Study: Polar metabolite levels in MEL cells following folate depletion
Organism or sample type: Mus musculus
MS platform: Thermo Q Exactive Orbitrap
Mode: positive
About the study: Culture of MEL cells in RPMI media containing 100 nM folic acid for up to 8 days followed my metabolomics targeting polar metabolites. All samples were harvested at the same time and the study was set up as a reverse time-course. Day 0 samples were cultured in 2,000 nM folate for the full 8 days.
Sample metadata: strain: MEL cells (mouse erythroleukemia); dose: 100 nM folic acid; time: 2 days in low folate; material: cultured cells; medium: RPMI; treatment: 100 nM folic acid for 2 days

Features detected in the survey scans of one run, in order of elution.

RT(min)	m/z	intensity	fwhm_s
19.75	784.618	7.0e4	9
19.77	176.867	4.2e5	9
19.77	302.809	1.6e5	20
19.77	424.812	7.7e4	16
19.77	178.865	7.6e4	6
19.77	584.706	7.5e4	12
19.77	522.707	7.3e4	10
19.77	746.662	7.2e4	12
19.77	820.573	6.0e4	12
19.78	422.814	2.3e5	23
19.80	498.726	4.8e5	19
19.80	322.857	4.7e5	22
19.80	356.777	4.7e5	20
19.80	362.811	3.7e5	20
19.80	262.855	3.4e5	18
19.80	176.883	3.3e5	10
19.80	522.770	3.2e5	20
19.80	500.724	1.9e5	20
19.80	492.691	1.7e5	17
19.80	176.863	1.6e5	19
19.80	882.575	8.3e4	9
19.82	600.680	1.5e5	24
19.82	494.690	1.1e5	19
19.82	638.669	8.7e4	6
19.82	722.681	8.1e4	23
19.82	91.743	7.1e4	10
19.82	724.680	6.7e4	13
19.82	761.636	6.5e4	6
19.82	176.890	6.4e4	6
19.84	660.682	5.5e5	20
19.84	624.724	3.4e5	23
19.84	798.594	2.4e5	22
19.84	538.681	1.6e5	16
19.84	277.834	1.6e5	23
19.84	576.636	1.4e5	17
19.84	679.657	1.0e5	20
19.84	556.690	9.2e4	13
19.84	637.668	9.2e4	6
19.84	862.591	8.8e4	19
19.84	537.712	8.5e4	5
19.84	402.765	7.5e4	17
19.84	668.668	7.0e4	6
19.87	176.869	7.6e5	10
19.87	560.726	5.6e5	22
19.87	436.725	5.6e5	20
19.87	400.767	5.1e5	22
19.87	176.883	4.5e5	14
19.87	536.683	3.0e5	19
19.87	562.724	2.9e5	19
19.87	662.680	2.8e5	20
19.87	438.723	2.2e5	19
19.87	574.637	2.1e5	22
19.87	179.876	1.9e5	23
19.87	577.701	1.5e5	17
19.87	860.593	1.4e5	19
19.87	176.937	1.3e5	22
19.87	178.865	1.1e5	13
19.87	588.690	1.1e5	13
19.87	98.926	9.9e4	27
19.87	738.592	9.4e4	16
19.87	587.691	9.0e4	17
19.87	280.844	8.8e4	25
19.87	769.623	7.5e4	10
19.87	234.845	6.5e4	13
19.87	371.757	6.1e4	17
19.87	545.667	6.0e4	7
19.89	514.700	8.1e5	18
19.89	622.726	7.9e5	23
19.89	538.744	7.4e5	20
19.89	113.107	5.3e5	26
19.89	318.783	4.8e5	20
19.89	552.656	3.9e5	17
19.89	462.768	3.7e5	19
19.89	778.610	3.5e5	19
19.89	760.637	3.4e5	20
19.89	714.611	3.1e5	17
19.89	598.682	3.0e5	20
19.89	738.656	2.8e5	19
19.89	698.637	2.7e5	14
19.89	238.875	2.5e5	27
19.89	814.568	2.4e5	16
19.89	590.611	2.3e5	19
19.89	752.566	2.0e5	14
19.89	716.610	1.9e5	19
19.89	800.591	1.8e5	17
19.89	762.636	1.7e5	23
19.89	636.637	1.6e5	22
19.89	654.609	1.6e5	16
19.89	627.676	1.3e5	16
19.89	518.696	1.3e5	12
19.89	780.609	1.3e5	17
19.89	669.667	1.2e5	17
19.89	542.741	1.0e5	14
19.89	840.610	9.7e4	17
19.89	661.682	9.6e4	22
19.89	358.775	9.4e4	16
19.89	618.690	9.2e4	16
19.89	900.546	9.1e4	22
19.89	546.699	9.1e4	3
19.89	506.713	9.0e4	9
19.89	533.679	8.9e4	4
19.89	545.700	8.7e4	10
19.89	232.040	8.6e4	44
19.89	454.723	8.5e4	8
19.89	615.656	8.5e4	10
19.89	342.827	8.4e4	19
19.89	719.645	8.3e4	16
19.89	629.680	8.2e4	7
19.89	564.676	8.0e4	12
19.89	500.702	7.8e4	27
19.89	236.863	7.6e4	32
19.89	626.722	7.2e4	16
19.89	557.689	7.1e4	11
19.89	442.784	6.9e4	19
19.89	568.712	6.2e4	11
19.89	774.547	6.1e4	14
19.90	372.751	7.3e5	20
19.90	440.786	5.6e5	18
19.92	578.698	5.6e5	22
19.92	452.699	5.4e5	20
19.92	616.653	3.4e5	17
19.92	140.917	2.8e5	23
19.92	336.810	2.7e5	29
19.92	554.653	2.2e5	19
19.92	652.611	2.1e5	17
19.92	878.567	1.9e5	14
19.92	418.740	1.7e5	18
19.92	508.665	1.7e5	17
19.92	680.653	1.6e5	19
19.92	838.612	1.6e5	16
19.92	332.788	1.5e5	26
19.92	429.240	1.3e5	29
19.92	646.654	1.2e5	14
19.92	290.832	1.1e5	29
19.92	626.677	1.0e5	17
19.92	619.689	1.0e5	20
19.92	534.676	9.6e4	8
19.92	618.653	9.5e4	14
19.92	838.546	8.6e4	16
19.92	645.655	8.3e4	16
19.92	792.521	7.7e4	9
19.92	777.612	7.6e4	19
19.92	526.690	7.5e4	12
19.92	818.564	7.1e4	14
19.92	456.695	6.9e4	14
19.92	252.048	6.2e4	10
19.92	742.654	6.1e4	12
19.92	527.721	6.0e4	7
19.94	380.783	2.7e5	20
19.94	234.865	1.9e5	28
19.94	642.696	1.9e5	20
19.94	595.678	1.5e5	13
19.94	592.609	1.5e5	16
19.94	754.565	1.4e5	19
19.94	736.593	1.3e5	22
19.94	898.549	1.2e5	22
19.94	700.636	1.2e5	19
19.94	510.663	9.1e4	20
19.94	597.676	8.1e4	13
19.94	439.791	7.8e4	19
19.94	696.632	7.5e4	17
19.94	788.600	7.0e4	10
19.94	372.777	9.0e4	21
19.96	614.655	4.9e5	19
19.96	776.611	4.5e5	17
19.96	198.899	3.0e5	36
19.96	280.827	2.1e5	23
19.96	914.524	1.4e5	17
19.96	836.548	1.3e5	17
19.96	688.645	1.2e5	14
19.96	852.523	1.2e5	19
19.96	596.677	1.1e5	16
19.96	639.703	1.0e5	19
19.96	256.863	9.7e4	23
19.96	525.690	8.3e4	4
19.96	690.565	7.0e4	12
19.96	210.875	6.0e4	16
19.99	194.877	2.8e5	38
19.99	236.838	2.4e5	23
19.99	816.566	2.0e5	20
19.99	876.568	1.9e5	17
19.99	250.843	1.8e5	32
19.99	480.740	1.8e5	19
19.99	740.654	1.6e5	20
19.99	916.522	1.4e5	16
19.99	178.866	1.2e5	13
19.99	854.521	8.1e4	17
19.99	756.563	7.1e4	6
19.99	216.909	6.7e4	22
19.99	266.865	1.6e5	4
20.01	747.610	5.9e4	10
20.04	176.883	4.0e5	7
20.06	250.051	8.1e5	40
20.06	254.865	3.5e5	33
20.06	418.756	1.6e5	27
20.06	332.162	1.1e5	36
20.06	277.094	9.8e4	32
20.08	152.920	1.2e5	39
20.08	176.815	6.5e4	6
20.08	727.633	6.1e4	6
20.13	176.884	3.0e5	10
20.13	243.980	1.4e5	51
20.13	198.923	7.2e4	27
20.16	172.919	2.9e5	42
20.16	156.042	9.0e4	61
20.23	137.980	7.0e4	36
20.25	176.885	1.2e5	19
20.35	156.945	6.0e4	55
20.56	322.832	6.2e4	19
20.66	266.866	1.2e5	25
